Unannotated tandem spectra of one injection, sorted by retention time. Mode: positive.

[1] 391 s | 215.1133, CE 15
mass/charge | 58.9539 | 78.0681 | 103.0091 | 118.9152 | 121.0688 | 123.0373 | 130.9593 | 134.9344 | 151.8587 | 174.1519 | 215.1107
RelativeIntensity | 599 | 535 | 460 | 300 | 380 | 400 | 337 | 599 | 477 | 599 | 999

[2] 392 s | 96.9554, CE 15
mass/charge | 87.3997
RelativeIntensity | 999

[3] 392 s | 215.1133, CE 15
mass/charge | 140.9000 | 215.1118
RelativeIntensity | 182 | 999

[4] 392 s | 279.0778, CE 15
mass/charge | 116.9939 | 128.0518 | 128.0567 | 134.0850 | 152.0518 | 153.0619 | 168.0623 | 171.8579 | 172.8512 | 173.0422 | 198.8497 | 198.9211 | 199.0207 | 200.8409 | 201.0088 | 201.0343 | 202.0373 | 279.0751
RelativeIntensity | 48 | 81 | 78 | 57 | 69 | 57 | 141 | 54 | 147 | 132 | 93 | 54 | 75 | 87 | 54 | 999 | 276 | 750

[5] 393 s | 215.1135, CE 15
mass/charge | 53.9249 | 118.9141 | 141.9503 | 153.0089 | 215.1130
RelativeIntensity | 999 | 209 | 134 | 149 | 835

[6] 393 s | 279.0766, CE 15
mass/charge | 77.0345 | 94.9987 | 98.9552 | 104.9503 | 128.0542 | 138.9536 | 154.0674 | 155.8516 | 165.8593 | 173.0425 | 174.0436 | 175.9794 | 183.0243 | 195.9010 | 201.0354 | 202.0391 | 272.8683 | 279.0782
RelativeIntensity | 51 | 125 | 56 | 62 | 132 | 74 | 56 | 53 | 67 | 176 | 60 | 53 | 109 | 136 | 999 | 93 | 95 | 757

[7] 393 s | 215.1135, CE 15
mass/charge | 136.9120 | 158.9145 | 201.0344 | 215.1174
RelativeIntensity | 951 | 333 | 380 | 999

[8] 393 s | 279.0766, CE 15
mass/charge | 96.0063 | 122.9954 | 129.0609 | 135.9073 | 137.1008 | 141.0621 | 149.9025 | 152.0565 | 153.0652 | 156.8586 | 171.0255 | 171.0309 | 172.8514 | 173.0404 | 184.0221 | 201.0343 | 202.0370 | 279.0774
RelativeIntensity | 93 | 72 | 65 | 59 | 187 | 109 | 103 | 128 | 65 | 121 | 450 | 70 | 196 | 271 | 62 | 999 | 501 | 447

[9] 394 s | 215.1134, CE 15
mass/charge | 67.9074 | 85.0017 | 100.9548 | 130.1181 | 136.9248 | 163.9235 | 169.0487 | 194.8959 | 215.1162
RelativeIntensity | 359 | 295 | 500 | 551 | 192 | 305 | 999 | 267 | 704

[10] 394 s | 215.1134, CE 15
mass/charge | 107.8577 | 112.9842 | 134.9331 | 141.0011 | 148.9704 | 180.0684 | 186.1212 | 215.1134
RelativeIntensity | 175 | 214 | 184 | 196 | 196 | 288 | 172 | 999

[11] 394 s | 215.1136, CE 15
mass/charge | 56.9914 | 77.0326 | 77.9947 | 91.0454 | 110.9260 | 112.8960 | 112.9621 | 118.9096 | 118.9168 | 150.9072 | 207.7919 | 215.1132
RelativeIntensity | 203 | 283 | 203 | 999 | 526 | 402 | 310 | 661 | 279 | 472 | 338 | 648

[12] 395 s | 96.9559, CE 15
mass/charge | 66.5452 | 74.6591
RelativeIntensity | 999 | 318

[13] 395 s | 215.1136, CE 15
mass/charge | 77.0326 | 118.3772
RelativeIntensity | 999 | 839

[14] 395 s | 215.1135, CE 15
mass/charge | 57.0488 | 109.0653 | 116.9274 | 122.9957 | 123.9793 | 157.0150 | 171.1046 | 205.8309
RelativeIntensity | 351 | 389 | 370 | 611 | 537 | 296 | 500 | 999

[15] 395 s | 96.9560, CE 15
mass/charge | 74.9588
RelativeIntensity | 999

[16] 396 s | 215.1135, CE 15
mass/charge | 121.8888 | 136.9248 | 141.1612 | 154.0481 | 215.1123
RelativeIntensity | 212 | 189 | 136 | 129 | 999

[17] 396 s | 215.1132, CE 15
mass/charge | 53.0126 | 66.9401 | 82.9744 | 84.9751 | 106.0369 | 120.8454 | 120.9836 | 129.0616 | 134.9661 | 136.9257 | 161.0246 | 165.0111 | 191.0733 | 194.2294 | 208.7545
RelativeIntensity | 159 | 204 | 250 | 226 | 295 | 295 | 159 | 159 | 182 | 259 | 216 | 340 | 329 | 522 | 999

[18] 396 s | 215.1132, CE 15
mass/charge | 84.9559 | 100.0911 | 106.9480 | 109.0467 | 112.9837 | 118.9162 | 129.9126 | 200.1019 | 215.1168
RelativeIntensity | 185 | 128 | 130 | 376 | 179 | 265 | 197 | 99 | 999

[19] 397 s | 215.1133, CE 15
mass/charge | 130.0578 | 136.9161 | 172.0156 | 193.8502 | 197.8402 | 203.0560 | 215.1138
RelativeIntensity | 238 | 182 | 227 | 238 | 340 | 999 | 738

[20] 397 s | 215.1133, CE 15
mass/charge | 118.9144 | 136.9207 | 137.0663 | 215.1125
RelativeIntensity | 172 | 184 | 249 | 999

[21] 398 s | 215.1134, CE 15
mass/charge | 51.0390 | 68.9905 | 92.9950 | 118.9161 | 126.9954 | 127.0521 | 143.0023 | 176.9225 | 198.9276 | 206.9477 | 215.1107
RelativeIntensity | 406 | 999 | 982 | 322 | 504 | 488 | 372 | 254 | 288 | 626 | 390

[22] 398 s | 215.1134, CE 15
mass/charge | 84.9058 | 118.0464 | 136.9238 | 153.0475 | 158.9117 | 187.8396 | 192.8807 | 201.0336 | 201.0396 | 209.9986 | 215.1158
RelativeIntensity | 999 | 183 | 524 | 219 | 390 | 621 | 183 | 295 | 230 | 256 | 219

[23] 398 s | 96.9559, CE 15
mass/charge | 51.4448
RelativeIntensity | 999

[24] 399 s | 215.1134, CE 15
mass/charge | 88.9204 | 93.0836 | 136.9165 | 136.9237 | 158.9592 | 190.1998 | 191.0354 | 199.0193 | 215.1119
RelativeIntensity | 359 | 999 | 283 | 397 | 756 | 264 | 321 | 321 | 718

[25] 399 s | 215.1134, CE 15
mass/charge | 145.0738 | 161.0952 | 215.1152
RelativeIntensity | 262 | 155 | 999

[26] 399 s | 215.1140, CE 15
mass/charge | 56.0191 | 86.0838 | 119.1147 | 132.0771 | 133.9474 | 134.9337 | 139.9059 | 147.0681 | 156.9158 | 158.1886 | 159.0095 | 185.1742 | 199.0891 | 215.1110
RelativeIntensity | 581 | 929 | 372 | 999 | 461 | 627 | 488 | 511 | 837 | 511 | 372 | 510 | 697 | 859

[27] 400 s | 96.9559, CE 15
mass/charge | 54.4714
RelativeIntensity | 999

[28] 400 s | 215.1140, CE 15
mass/charge | 118.0679 | 136.9138 | 136.9205 | 136.9257 | 148.9107 | 215.1160
RelativeIntensity | 182 | 375 | 94 | 180 | 152 | 999

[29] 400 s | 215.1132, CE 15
mass/charge | 54.9774 | 77.9538 | 124.9985 | 130.9987 | 131.9068 | 136.9104 | 136.9232 | 136.9284 | 201.7795 | 215.1110
RelativeIntensity | 350 | 250 | 682 | 999 | 316 | 483 | 350 | 366 | 583 | 688

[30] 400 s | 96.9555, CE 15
mass/charge | 78.1237
RelativeIntensity | 999

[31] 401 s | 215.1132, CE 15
mass/charge | 83.0811 | 96.0965 | 112.9819 | 136.9245 | 144.0731 | 157.9687 | 163.0489 | 201.0367 | 208.9646 | 215.1103
RelativeIntensity | 151 | 161 | 371 | 181 | 453 | 221 | 231 | 151 | 151 | 999

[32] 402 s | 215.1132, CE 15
mass/charge | 72.9597 | 136.9232 | 167.0625 | 215.1110
RelativeIntensity | 292 | 507 | 615 | 999

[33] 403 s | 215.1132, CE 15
mass/charge | 116.9275 | 118.9120 | 138.9516 | 140.9054 | 211.8066 | 215.1132
RelativeIntensity | 196 | 165 | 206 | 258 | 422 | 999

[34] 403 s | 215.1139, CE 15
mass/charge | 60.0622 | 90.0682 | 101.0798 | 132.8922 | 132.8972 | 141.9045 | 173.1986 | 215.1142
RelativeIntensity | 999 | 471 | 509 | 405 | 656 | 320 | 358 | 659

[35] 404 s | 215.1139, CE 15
mass/charge | 72.9350 | 85.9405 | 118.9105 | 130.9492 | 147.0819 | 152.8631 | 191.8386 | 199.0181 | 215.1119
RelativeIntensity | 288 | 288 | 768 | 423 | 577 | 903 | 423 | 423 | 999

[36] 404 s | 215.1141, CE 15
mass/charge | 92.9575 | 111.8638 | 118.9152 | 128.0516 | 128.8866 | 135.0233 | 188.1183 | 192.7818 | 215.1167
RelativeIntensity | 344 | 262 | 999 | 377 | 246 | 328 | 246 | 884 | 328

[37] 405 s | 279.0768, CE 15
mass/charge | 72.9353 | 128.0543 | 132.8966 | 134.9180 | 141.0607 | 156.8849 | 171.0311 | 172.0361 | 172.8497 | 177.8922 | 201.0346 | 201.1390 | 202.0401 | 210.1111 | 228.0970 | 250.9533 | 279.0731 | 279.0799
RelativeIntensity | 77 | 63 | 194 | 72 | 39 | 45 | 49 | 72 | 65 | 59 | 999 | 94 | 114 | 76 | 47 | 35 | 112 | 234

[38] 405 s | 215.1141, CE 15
mass/charge | 118.9165 | 127.0114 | 136.9251 | 140.9537 | 215.1142
RelativeIntensity | 469 | 714 | 999 | 591 | 918

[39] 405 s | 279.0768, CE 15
mass/charge | 94.9995 | 134.0910 | 136.0397 | 150.8968 | 153.0648 | 166.0161 | 170.0227 | 171.0260 | 172.8511 | 173.0462 | 178.9004 | 183.0243 | 200.1668 | 201.0314 | 201.0362 | 201.2505 | 202.0354 | 279.0771
RelativeIntensity | 37 | 72 | 90 | 79 | 65 | 44 | 67 | 75 | 59 | 35 | 77 | 52 | 49 | 296 | 999 | 37 | 75 | 887

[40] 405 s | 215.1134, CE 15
mass/charge | 62.8989 | 90.9431 | 108.8950 | 111.9251 | 145.0712 | 158.0616 | 196.8440 | 215.1104
RelativeIntensity | 656 | 712 | 500 | 621 | 749 | 743 | 718 | 999

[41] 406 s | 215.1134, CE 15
mass/charge | 97.8672 | 112.9508 | 215.1149
RelativeIntensity | 677 | 548 | 999

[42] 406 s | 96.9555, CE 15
mass/charge | 61.3423 | 64.6018 | 64.8687
RelativeIntensity | 999 | 433 | 241

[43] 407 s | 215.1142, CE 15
mass/charge | 124.5177 | 182.6608
RelativeIntensity | 999 | 624

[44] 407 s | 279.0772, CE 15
mass/charge | 84.9771 | 129.0627 | 133.0106 | 134.8875 | 147.8665 | 149.9015 | 152.0581 | 153.8991 | 154.0698 | 172.0299 | 173.0447 | 183.0231 | 195.8977 | 201.0351 | 202.0404 | 219.1276 | 220.9131 | 279.0772
RelativeIntensity | 30 | 35 | 63 | 46 | 39 | 88 | 38 | 35 | 27 | 44 | 28 | 103 | 96 | 999 | 196 | 36 | 63 | 478

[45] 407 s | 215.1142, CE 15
mass/charge | 215.0759 | 215.1139
RelativeIntensity | 699 | 999

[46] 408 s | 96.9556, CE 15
mass/charge | 50.1584 | 52.0824 | 55.1021 | 60.9396 | 72.1385 | 73.9050 | 79.4383 | 82.3159
RelativeIntensity | 736 | 736 | 604 | 473 | 420 | 447 | 420 | 999

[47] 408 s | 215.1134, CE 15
mass/charge | 101.9424 | 129.0617 | 173.0634 | 178.0936 | 212.0581
RelativeIntensity | 270 | 405 | 999 | 472 | 257

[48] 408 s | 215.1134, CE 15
mass/charge | 105.0267 | 199.1013 | 201.0352 | 215.1119
RelativeIntensity | 599 | 624 | 350 | 999

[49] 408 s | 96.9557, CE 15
mass/charge | 51.9154 | 61.9108 | 85.1029 | 92.0452
RelativeIntensity | 863 | 999 | 863 | 681

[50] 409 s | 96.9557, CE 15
mass/charge | 51.4677 | 51.9715 | 67.9702 | 77.9411 | 81.3874 | 86.4392
RelativeIntensity | 713 | 832 | 737 | 380 | 999 | 404

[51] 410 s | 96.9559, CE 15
mass/charge | 53.9147 | 62.0909 | 78.9502 | 94.0423
RelativeIntensity | 999 | 340 | 250 | 250

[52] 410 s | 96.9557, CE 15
mass/charge | 72.1272 | 79.9951 | 84.4723 | 92.8160
RelativeIntensity | 788 | 999 | 775 | 842

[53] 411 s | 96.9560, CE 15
mass/charge | 51.9968 | 54.8778 | 67.2657 | 70.8981 | 75.1885 | 77.5100 | 78.9872 | 89.8418
RelativeIntensity | 581 | 291 | 345 | 309 | 563 | 291 | 999 | 325

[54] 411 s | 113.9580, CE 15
mass/charge | 113.4136 | 113.6050
RelativeIntensity | 999 | 137

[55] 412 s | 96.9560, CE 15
mass/charge | 76.9146 | 95.1644
RelativeIntensity | 999 | 214

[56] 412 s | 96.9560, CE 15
mass/charge | 75.0108
RelativeIntensity | 999

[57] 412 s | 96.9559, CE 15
mass/charge | 70.7890 | 82.3481 | 89.2978 | 92.6124
RelativeIntensity | 999 | 535 | 699 | 571

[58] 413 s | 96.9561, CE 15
mass/charge | 51.1684 | 53.0660 | 56.4129 | 61.8221 | 69.1910
RelativeIntensity | 999 | 110 | 248 | 162 | 104

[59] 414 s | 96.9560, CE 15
mass/charge | 57.4550 | 62.4753 | 63.3946 | 71.2563 | 71.7115 | 78.1739 | 79.1816 | 79.3516 | 93.4720
RelativeIntensity | 500 | 591 | 522 | 999 | 432 | 591 | 500 | 477 | 522

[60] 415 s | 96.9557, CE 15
mass/charge | 50.6805 | 62.3378 | 71.7330 | 75.4639 | 76.1597 | 80.5701 | 81.7236 | 82.4555 | 86.6435
RelativeIntensity | 920 | 394 | 514 | 579 | 473 | 421 | 394 | 683 | 999

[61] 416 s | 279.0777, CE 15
mass/charge | 68.9859 | 122.9897 | 128.0552 | 130.0696 | 132.9193 | 154.0645 | 154.0706 | 171.0259 | 173.0447 | 174.0480 | 180.1025 | 180.9104 | 199.0197 | 201.0345 | 202.0389 | 219.0437 | 219.8456 | 279.0780
RelativeIntensity | 54 | 71 | 66 | 51 | 37 | 44 | 163 | 70 | 71 | 44 | 80 | 46 | 34 | 999 | 191 | 61 | 65 | 631

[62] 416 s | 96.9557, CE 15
mass/charge | 51.9273 | 54.7845 | 58.5529 | 62.8783 | 68.6587 | 70.8746 | 70.9134 | 70.9301 | 71.2503 | 84.8386 | 88.2817
RelativeIntensity | 181 | 999 | 233 | 164 | 342 | 284 | 189 | 164 | 129 | 198 | 792

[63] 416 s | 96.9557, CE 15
mass/charge | 62.7474
RelativeIntensity | 999

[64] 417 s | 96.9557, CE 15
mass/charge | 54.9385 | 69.2840 | 72.6302 | 74.8952 | 80.0062 | 82.4075
RelativeIntensity | 999 | 347 | 213 | 135 | 184 | 205

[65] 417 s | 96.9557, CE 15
mass/charge | 91.8415 | 95.0890
RelativeIntensity | 937 | 999

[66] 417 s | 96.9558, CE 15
mass/charge | 58.5372 | 61.4859 | 63.7314 | 70.3532 | 70.5289 | 75.1367 | 83.2702 | 89.0959 | 91.9400
RelativeIntensity | 522 | 298 | 313 | 119 | 999 | 149 | 104 | 112 | 179

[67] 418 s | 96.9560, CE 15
mass/charge | 56.2121 | 56.5547 | 56.5852 | 82.2733 | 92.9392 | 94.5745 | 95.2267
RelativeIntensity | 64 | 999 | 30 | 140 | 34 | 112 | 82

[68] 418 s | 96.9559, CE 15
mass/charge | 50.4701 | 52.5128 | 58.0389 | 58.7653 | 61.9539 | 62.1297 | 74.8715 | 79.9280 | 82.8497 | 84.6832 | 86.6881
RelativeIntensity | 584 | 609 | 901 | 999 | 950 | 804 | 365 | 658 | 414 | 484 | 874

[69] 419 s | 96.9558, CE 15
mass/charge | 50.5561 | 52.0858 | 52.2513 | 60.6950 | 63.6360 | 64.1342 | 64.4520 | 66.7951 | 73.3674 | 74.7725 | 87.1972 | 89.8050
RelativeIntensity | 171 | 280 | 183 | 217 | 183 | 219 | 183 | 999 | 216 | 801 | 183 | 451

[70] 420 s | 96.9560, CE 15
mass/charge | 50.5336 | 51.2183 | 71.7640 | 75.8910 | 79.5308 | 83.6753 | 90.2318 | 91.3671 | 93.4216
RelativeIntensity | 999 | 874 | 830 | 655 | 699 | 874 | 961 | 830 | 655

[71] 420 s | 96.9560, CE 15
mass/charge | 71.5041
RelativeIntensity | 999

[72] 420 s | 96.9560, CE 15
mass/charge | 50.2915 | 56.5137 | 56.6754 | 61.7038 | 63.9942 | 67.6789 | 76.2390 | 81.7846 | 94.3241
RelativeIntensity | 999 | 290 | 306 | 355 | 741 | 339 | 451 | 322 | 339

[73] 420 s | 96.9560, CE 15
mass/charge | 80.9699
RelativeIntensity | 999

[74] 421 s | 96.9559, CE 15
mass/charge | 74.2141 | 84.1449 | 88.9986
RelativeIntensity | 438 | 999 | 706

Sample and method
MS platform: Waters SYNAPT G2-S
